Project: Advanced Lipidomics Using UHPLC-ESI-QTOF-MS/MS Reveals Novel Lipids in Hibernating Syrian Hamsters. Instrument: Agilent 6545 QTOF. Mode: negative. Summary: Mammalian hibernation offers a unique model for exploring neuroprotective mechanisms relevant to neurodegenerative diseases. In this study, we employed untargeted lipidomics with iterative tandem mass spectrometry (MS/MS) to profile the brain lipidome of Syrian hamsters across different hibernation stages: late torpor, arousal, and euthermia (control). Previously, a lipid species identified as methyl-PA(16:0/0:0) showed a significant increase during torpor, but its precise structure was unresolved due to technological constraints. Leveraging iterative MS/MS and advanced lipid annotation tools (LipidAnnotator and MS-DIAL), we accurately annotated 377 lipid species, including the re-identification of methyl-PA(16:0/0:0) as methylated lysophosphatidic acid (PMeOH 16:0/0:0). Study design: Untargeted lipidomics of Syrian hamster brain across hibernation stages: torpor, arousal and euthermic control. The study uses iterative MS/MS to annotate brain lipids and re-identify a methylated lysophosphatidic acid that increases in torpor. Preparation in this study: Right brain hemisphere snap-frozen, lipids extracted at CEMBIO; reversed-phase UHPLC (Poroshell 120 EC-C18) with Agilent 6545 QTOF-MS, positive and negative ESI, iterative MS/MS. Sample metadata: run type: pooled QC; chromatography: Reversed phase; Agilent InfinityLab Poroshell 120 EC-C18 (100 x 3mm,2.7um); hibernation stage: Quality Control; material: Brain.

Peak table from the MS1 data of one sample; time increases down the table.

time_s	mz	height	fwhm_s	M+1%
733	1011.761	1.8e3	4	-
733	745.630	1.7e3	6	-
733	607.566	1.6e3	11	-
733	1074.701	1.5e3	2	-
733	943.686	1.4e3	3	-
733	738.596	9.9e2	4	-
734	826.632	5.8e3	3	47
734	732.649	4.6e3	4	52
734	910.695	2.2e3	3	44
734	908.636	1.8e3	3	75
734	1040.803	1.7e3	4	69
734	1469.945	1.6e3	3	81
734	325.148	1.2e3	46	-
734	810.608	1.1e3	3	-
734	1037.775	1.0e3	4	-
734	1491.928	9.0e2	2	-
734	728.615	8.9e2	2	-
734	313.165	8.6e2	5	-
734	834.632	5.6e3	3	55
734	800.616	5.4e3	3	63
734	833.628	3.9e3	3	-
734	876.671	3.4e3	2	59
734	852.609	2.6e3	4	47
734	878.625	2.5e3	3	53
734	900.714	2.5e3	3	56
734	861.654	2.3e3	2	-
734	882.619	1.6e3	3	77
734	960.631	1.3e3	3	-
734	665.528	1.2e3	5	-
734	157.122	1.2e3	96	-
734	911.645	1.2e3	2	-
734	796.566	1.1e3	26	-
734	982.717	1.1e3	2	-
734	934.612	1.1e3	3	-
734	964.622	8.4e2	2	-
734	102.975	7.5e2	4	-
735	854.707	4.0e3	5	53
735	874.708	3.2e3	2	-
735	883.686	2.3e3	3	55
735	904.690	1.3e3	6	-
735	986.755	1.0e3	2	-
735	653.593	1.0e3	3	-
735	1519.958	8.0e2	3	-
735	988.772	5.7e3	2	54
735	396.392	3.6e3	26	-
735	1028.770	2.3e3	3	64
735	565.519	2.2e3	32	-
735	1026.773	2.0e3	4	75
735	579.534	1.9e3	18	38
735	914.727	1.2e3	4	55
735	627.524	1.0e3	15	-
735	917.704	9.7e2	2	-
735	483.307	9.3e2	3	-
736	1014.787	4.9e3	6	76
736	1054.787	2.3e3	3	52
736	1052.788	1.6e3	4	76
736	651.556	1.1e3	5	-
736	420.302	8.2e2	3	-
736	1048.757	8.2e2	3	-
736	1074.771	8.0e2	2	-
736	581.529	3.3e3	3	32
736	898.733	2.0e3	3	63
736	1010.703	1.3e3	6	58
736	1545.974	9.5e2	4	98
737	938.757	4.6e3	3	61
737	928.699	3.4e3	5	60
737	954.721	3.0e3	3	83
737	984.687	2.1e3	6	68
737	677.569	1.8e3	4	-
737	1037.717	1.4e3	5	-
737	409.404	5.6e3	32	37
737	741.602	4.7e3	4	59
737	926.692	2.1e3	3	58
737	1496.965	1.5e3	5	-
737	1036.724	1.3e3	2	-
737	669.566	1.2e3	2	-
737	1066.690	1.1e3	5	-
737	1019.957	7.8e2	3	-
738	902.684	5.2e3	5	55
738	626.359	3.2e3	4	47
738	899.682	1.9e3	4	69
738	1517.943	9.0e2	4	93
738	782.685	7.8e2	3	-
738	143.021	7.6e2	5	-
738	695.582	4.6e3	4	-
738	648.629	2.5e3	3	42
738	781.587	1.8e3	5	-
738	721.597	1.3e3	4	-
738	925.697	1.0e3	2	-
739	691.543	4.5e3	3	46
739	759.613	2.1e3	6	-
739	884.717	1.9e3	3	63
739	240.968	1.7e3	58	-
739	1521.974	1.4e3	5	93
739	658.589	1.4e3	3	-
739	736.606	1.2e3	2	-
739	565.438	1.0e3	6	-
739	482.297	1.8e3	9	-
739	1004.767	1.6e3	3	58
739	755.651	1.5e3	4	66
